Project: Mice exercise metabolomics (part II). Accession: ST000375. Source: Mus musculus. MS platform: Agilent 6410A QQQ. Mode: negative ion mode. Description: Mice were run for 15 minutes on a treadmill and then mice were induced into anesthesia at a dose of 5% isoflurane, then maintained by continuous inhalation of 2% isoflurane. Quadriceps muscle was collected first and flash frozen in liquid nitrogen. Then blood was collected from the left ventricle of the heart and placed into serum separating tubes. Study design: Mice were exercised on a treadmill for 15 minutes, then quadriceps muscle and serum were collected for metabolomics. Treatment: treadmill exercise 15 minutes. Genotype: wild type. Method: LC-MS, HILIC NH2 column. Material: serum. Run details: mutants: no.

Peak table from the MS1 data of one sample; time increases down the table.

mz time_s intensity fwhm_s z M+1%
112.052 397 9.8e2 25 - -
235.184 397 8.8e2 18 - -
215.035 398 1.1e3 26 - -
161.048 398 8.5e2 9 - -
248.044 399 2.3e3 43 - -
263.056 399 1.9e3 42 - -
663.319 399 1.6e3 11 1 45
146.083 400 1.3e3 10 - -
326.031 400 9.0e2 31 - -
571.290 401 3.8e3 12 1 34
304.059 401 1.1e3 10 - -
232.924 401 1.1e3 14 - -
250.043 401 9.9e2 35 - -
483.117 401 8.0e2 21 - -
194.907 402 1.5e3 24 - -
210.932 402 1.3e3 26 - -
280.988 402 1.0e3 27 - -
341.111 402 8.5e2 24 - -
802.560 403 1.8e3 14 1 56
373.110 403 8.0e2 12 - -
268.077 404 3.3e3 15 - -
274.053 404 2.3e3 31 - -
734.499 404 1.9e3 12 1 42
325.025 404 1.8e3 18 - -
337.122 404 1.3e3 8 - -
280.984 404 1.1e3 10 - -
304.056 404 9.7e2 9 - -
274.178 404 9.2e2 17 - -
258.923 404 8.8e2 16 - -
331.102 404 8.7e2 24 - -
270.209 405 2.1e3 9 - -
305.051 405 2.1e3 11 - -
195.812 405 1.7e3 39 - -
417.074 405 1.4e3 59 - -
337.128 405 1.2e3 8 - -
503.255 405 9.6e2 10 - -
145.088 406 3.9e3 8 - -
129.093 406 3.8e3 8 - -
208.936 406 2.9e3 26 1 10
177.042 406 1.1e3 35 - -
180.991 406 1.1e3 13 - -
327.027 406 9.9e2 5 - -
288.072 406 8.8e2 10 - -
329.101 406 8.6e2 21 - -
276.056 406 8.5e2 12 - -
238.077 406 8.4e2 7 - -
92.929 407 1.2e3 31 - -
199.805 407 1.1e3 22 - -
316.068 407 8.7e2 9 - -
1167.694 408 9.5e2 15 1 70
330.980 408 9.1e2 23 - -
268.191 408 8.8e2 5 - -
339.116 409 8.5e2 9 - -
982.994 410 3.9e3 7 - -
135.039 412 3.5e3 5 - -
172.967 412 2.6e3 5 - -
197.815 412 1.2e3 4 - -
597.103 412 1.0e3 7 - -
121.037 412 8.3e2 4 - -
88.049 413 2.8e3 5 - -
305.056 413 1.4e3 5 - -
566.160 414 2.1e3 9 - -
330.080 414 1.8e3 9 - -
180.997 414 9.3e2 5 - -
115.084 415 1.4e3 5 - -
325.037 415 1.1e3 6 - -
210.012 417 9.5e2 15 - -
982.996 418 2.7e3 7 - -
967.000 418 2.2e3 173 - -
208.072 419 2.0e3 57 - -
115.042 419 1.1e3 6 - -
177.045 419 1.0e3 7 - -
284.268 419 9.6e2 6 - -
162.841 419 8.1e2 13 - -
157.124 420 3.2e3 77 - -
241.218 420 1.3e3 34 - -
340.224 420 8.9e2 24 - -
187.097 421 1.1e3 11 - -
188.104 421 1.1e3 8 - -
199.805 421 1.0e3 5 - -
138.024 421 9.9e2 16 - -
215.098 421 8.4e2 6 - -
958.973 422 1.9e3 149 - -
195.811 422 1.6e3 57 - -
248.047 422 1.4e3 7 - -
1166.649 422 9.5e2 13 - -
489.244 422 9.1e2 11 - -
806.991 422 8.9e2 91 - -
256.238 423 1.4e3 9 - -
209.070 423 9.1e2 14 - -
180.992 424 1.1e3 18 - -
229.157 424 8.1e2 10 - -
357.073 425 2.3e3 11 1 20
199.979 425 1.4e3 11 - -
168.078 425 1.0e3 37 - -
146.084 425 8.1e2 25 - -
248.043 426 1.8e3 8 - -
263.056 426 1.6e3 11 - -
374.177 427 1.4e3 14 - -
230.986 427 1.3e3 10 - -
227.203 427 1.2e3 18 - -
410.152 428 1.3e3 10 - -
199.808 428 9.2e2 7 - -
268.077 429 3.9e3 29 1 21
599.095 429 1.3e3 68 - -
258.922 429 9.4e2 29 - -
444.970 429 8.2e2 4 - -
254.177 430 8.3e2 9 - -
275.106 430 8.2e2 9 - -
211.064 431 8.5e2 9 - -
744.954 431 8.4e2 77 - -
380.979 431 8.1e2 15 - -
283.265 432 3.7e3 170 - -
135.032 432 3.7e3 27 - -
208.937 432 2.5e3 15 - -
59.015 433 1.9e3 61 - -
256.237 433 1.7e3 63 - -
237.093 433 1.7e3 19 - -
149.062 433 1.1e3 11 - -
172.100 434 3.4e3 11 - -
325.029 434 2.0e3 24 - -
197.808 434 2.0e3 55 - -
274.056 434 1.8e3 19 - -
199.805 434 1.2e3 13 - -
129.094 434 9.6e2 13 - -
326.032 434 8.7e2 12 - -
327.028 435 1.0e3 22 - -
329.095 436 1.1e3 30 - -
482.120 436 9.5e2 37 - -
288.067 436 8.3e2 21 - -
286.912 436 8.3e2 30 - -
227.201 437 1.4e3 66 - -
129.092 437 1.1e3 39 - -
138.021 437 8.3e2 28 - -
141.017 438 2.1e3 59 - -
597.097 438 1.5e3 48 - -
230.988 438 1.4e3 24 - -
377.087 438 8.3e2 35 - -
193.054 439 2.7e3 48 - -
130.994 439 1.2e3 34 - -
250.044 439 9.2e2 11 - -
92.929 439 8.6e2 45 - -
791.544 439 8.4e2 39 - -
131.072 441 2.5e3 13 - -
383.119 441 9.3e2 30 - -
235.180 442 1.1e3 42 - -
982.019 443 2.3e3 176 - -
210.933 443 1.5e3 48 - -
121.030 443 9.9e2 36 - -
199.172 443 8.5e2 6 - -
112.051 443 8.0e2 40 - -
176.046 444 2.5e3 58 - -
194.907 444 1.4e3 53 - -
232.925 444 1.4e3 41 - -
327.022 444 8.4e2 10 - -
172.959 445 2.8e3 31 - -
171.138 445 2.1e3 29 - -
280.985 445 1.0e3 36 - -
171.103 446 2.4e3 15 - -
227.141 447 9.1e2 27 - -
483.117 448 3.6e3 40 - -
594.965 448 8.2e2 51 - -
171.134 449 2.0e3 7 - -
263.056 449 2.0e3 30 - -
330.079 449 1.2e3 49 - -
199.168 449 8.9e2 13 - -
326.033 449 8.2e2 7 - -
278.153 450 3.5e3 14 1 21
274.176 450 1.6e3 27 - -
230.985 450 1.2e3 13 - -
329.230 450 9.4e2 24 - -
202.048 450 9.4e2 12 - -
250.039 450 8.3e2 8 - -
211.064 450 8.1e2 35 - -
172.956 451 3.3e3 5 - -
177.043 451 1.6e3 37 - -
194.050 452 2.1e3 12 - -
154.948 452 1.8e3 51 - -
262.065 452 1.1e3 21 - -
145.097 452 1.1e3 24 - -
202.052 452 1.0e3 22 - -
254.003 452 8.2e2 7 - -
163.040 453 1.3e3 15 - -
209.068 453 1.1e3 24 - -
159.077 453 9.9e2 10 - -
331.098 453 9.5e2 12 - -
327.017 453 8.2e2 8 - -
390.163 454 1.2e3 16 - -
238.026 455 2.1e3 18 - -
237.096 455 9.3e2 17 - -
358.191 455 8.2e2 11 - -
172.958 456 2.8e3 19 - -
188.104 456 2.0e3 29 - -
347.090 456 1.0e3 14 - -
325.022 457 2.2e3 22 - -
345.090 457 2.0e3 39 - -
130.993 457 1.2e3 32 - -
388.132 457 8.9e2 43 - -
184.098 457 8.2e2 7 - -
241.216 458 8.9e2 31 - -
140.986 458 8.8e2 7 - -
161.044 458 8.1e2 28 - -
274.052 459 2.8e3 36 - -
143.108 459 1.8e3 76 - -
189.098 459 1.4e3 12 - -
222.026 460 1.7e3 12 - -
238.028 460 1.1e3 8 - -
303.054 460 8.4e2 12 - -
339.035 461 1.8e3 16 1 22
203.103 461 1.5e3 24 - -
417.073 461 1.4e3 46 - -
250.040 461 1.3e3 6 - -
327.020 461 1.2e3 10 - -
276.052 461 1.2e3 31 - -
180.990 461 1.1e3 34 - -
540.143 462 3.5e3 79 - -
171.139 462 1.6e3 39 - -
329.093 462 1.4e3 26 - -
286.102 462 8.5e2 27 - -
434.128 463 9.3e2 19 - -
288.069 463 8.5e2 18 - -
329.235 463 8.4e2 6 - -
330.085 464 1.1e3 13 - -
330.975 464 1.0e3 32 - -
694.956 464 8.0e2 27 - -
183.964 465 2.6e3 12 - -
230.986 465 1.3e3 22 - -
202.110 465 1.3e3 6 - -
328.964 465 1.1e3 9 - -
243.124 465 8.0e2 13 - -
347.086 465 8.0e2 10 - -
795.478 466 1.0e3 26 2 81
418.003 467 2.3e3 11 - -
336.080 467 1.2e3 20 - -
433.975 467 1.2e3 8 - -
307.061 467 9.6e2 10 - -
192.067 468 1.9e3 15 - -
202.108 468 1.3e3 8 - -
363.089 468 8.1e2 16 - -
189.092 469 1.0e3 9 - -
775.170 469 8.3e2 12 - -
543.016 470 2.1e3 12 1 19
558.989 470 1.5e3 9 - -
164.001 470 1.0e3 16 - -
796.482 470 8.6e2 26 - -
793.045 471 1.5e3 13 - -
204.068 471 1.2e3 11 - -
258.924 471 9.2e2 12 - -
396.019 472 1.8e3 18 - -
668.034 472 8.2e2 14 - -
143.106 473 1.4e3 11 - -
918.060 473 1.3e3 11 - -
1043.072 473 9.8e2 16 1 40
273.002 474 2.8e3 23 - -
662.024 474 1.2e3 20 1 34
1168.094 474 8.2e2 16 - -
630.175 475 2.0e3 30 - -
789.034 475 1.5e3 14 - -
136.892 475 1.1e3 37 - -
284.269 475 8.4e2 57 - -
629.179 476 3.9e3 54 - -
523.030 476 3.0e3 19 - -
899.075 476 1.1e3 20 1 81
784.485 476 9.1e2 20 2 70
772.056 477 3.2e3 13 - -
221.020 477 9.0e2 10 - -
773.057 478 3.6e3 10 1 25
112.053 478 9.3e2 20 - -
662.018 479 1.4e3 15 - -
1138.116 479 8.2e2 40 - -
199.172 480 1.1e3 37 - -
913.058 480 8.5e2 10 - -
1037.067 481 1.5e3 23 - -
1073.107 481 1.3e3 39 - -
1074.608 481 1.1e3 42 - -
1039.061 481 9.3e2 17 - -
1136.612 482 1.5e3 40 2 99
1162.081 482 1.3e3 51 1 38
876.583 482 1.2e3 6 - -
1024.092 483 1.0e3 30 1 79
1135.115 484 2.7e3 40 1 109
1073.605 484 2.0e3 45 - -
1199.120 484 1.9e3 40 - -
1072.606 484 1.6e3 42 - -
754.078 484 1.5e3 38 - -
253.016 484 9.6e2 7 - -
1143.104 484 9.0e2 36 - -
228.161 486 1.6e3 7 - -
1198.122 487 1.8e3 41 2 174
1135.614 487 1.7e3 40 - -
785.491 487 8.2e2 23 2 93
773.010 489 3.8e3 13 - -
1074.107 489 1.1e3 43 - -
759.976 491 1.9e3 12 - -
773.051 492 2.4e3 8 - -
758.471 492 1.8e3 18 2 98
880.083 492 1.7e3 35 - -
628.061 493 3.0e3 37 - -
774.004 493 1.7e3 17 2 60
1004.109 493 1.6e3 32 1 74
128.006 493 1.5e3 13 - -
81.957 493 8.9e2 17 - -
206.010 493 8.4e2 21 - -
1191.137 495 1.2e3 22 - -
106.982 496 1.3e3 33 - -
746.470 497 1.3e3 18 2 92
80.965 497 9.7e2 21 - -
875.593 498 3.5e3 25 - -
1065.619 498 1.6e3 28 - -
121.031 498 1.5e3 10 - -
128.009 498 1.3e3 28 - -
1190.130 499 2.9e3 29 - -
999.609 500 3.3e3 27 1 88
1001.376 500 1.2e3 10 - -
190.056 501 1.8e3 8 - -
119.977 501 1.5e3 40 - -
879.091 502 2.5e3 33 - -
279.233 503 8.2e2 15 - -
1197.621 507 2.5e3 41 - -
173.118 507 2.1e3 10 - -
117.055 507 9.7e2 9 - -
761.994 508 3.2e3 33 2 62
206.010 508 8.7e2 13 - -
1003.210 509 2.1e3 12 - -
162.840 509 9.1e2 13 - -
1149.108 510 9.0e2 21 - -
247.044 510 8.6e2 8 - -
897.079 511 2.7e3 20 - -
912.052 511 2.3e3 22 1 26
721.461 511 1.9e3 21 - -
539.137 511 1.9e3 23 1 22
125.110 511 1.2e3 12 - -
214.145 511 1.0e3 11 - -
898.075 512 3.7e3 25 - -
299.101 514 2.2e3 15 - -
721.965 514 1.7e3 21 - -
74.025 514 1.5e3 15 - -
773.053 515 3.8e3 19 - -
537.006 515 3.5e3 28 1 18
396.018 515 1.6e3 33 - -
171.137 515 1.2e3 17 - -
900.073 515 8.4e2 18 - -
775.048 515 8.4e2 15 - -
722.468 516 2.6e3 28 - -
772.050 516 2.2e3 15 - -
299.104 516 1.8e3 10 - -
417.074 516 9.2e2 36 - -
199.170 516 8.2e2 12 - -
288.973 517 1.3e3 14 - -
230.984 517 1.1e3 17 - -
750.497 518 2.7e3 40 - -
127.009 518 1.7e3 10 - -
539.005 518 1.4e3 23 - -
662.021 518 1.3e3 31 - -
774.039 518 1.0e3 15 - -
647.049 518 1.0e3 27 - -
280.984 518 8.4e2 15 - -
787.036 519 2.8e3 26 - -
918.057 519 1.3e3 22 1 34
288.976 519 1.0e3 30 - -
1043.074 520 1.0e3 21 1 46
793.045 521 1.4e3 25 1 27
744.956 521 9.1e2 29 - -
126.104 521 8.9e2 4 - -
121.029 521 8.1e2 23 - -
297.099 521 8.0e2 5 - -
180.990 522 1.2e3 41 - -
132.085 522 1.0e3 23 - -
809.019 522 8.5e2 23 - -
722.971 523 2.1e3 27 - -
195.812 523 1.3e3 9 - -
308.032 523 1.1e3 7 - -
241.214 523 9.5e2 15 - -
751.504 523 9.5e2 40 - -
522.035 524 2.0e3 30 - -
227.200 524 1.2e3 28 - -
380.975 524 8.1e2 10 - -
558.989 525 1.1e3 24 - -
215.025 526 8.2e2 19 - -
543.014 527 2.3e3 27 1 22
273.001 528 3.4e3 29 - -
668.029 528 8.9e2 20 - -
143.108 529 1.6e3 43 - -
709.461 529 1.1e3 14 2 65
271.152 529 9.2e2 29 - -
308.035 530 1.5e3 16 - -
265.146 530 8.1e2 24 - -
230.988 532 1.6e3 18 - -
418.001 533 2.2e3 18 - -
313.114 533 1.8e3 15 - -
109.041 534 2.1e3 22 - -
227.064 534 1.4e3 23 - -
433.975 534 1.2e3 18 - -
280.985 534 9.2e2 6 - -
205.019 535 1.6e3 22 - -
279.232 535 8.8e2 29 - -
167.044 536 2.6e3 19 - -
208.071 536 1.6e3 46 - -
218.995 536 1.0e3 14 - -
235.182 537 1.0e3 52 - -
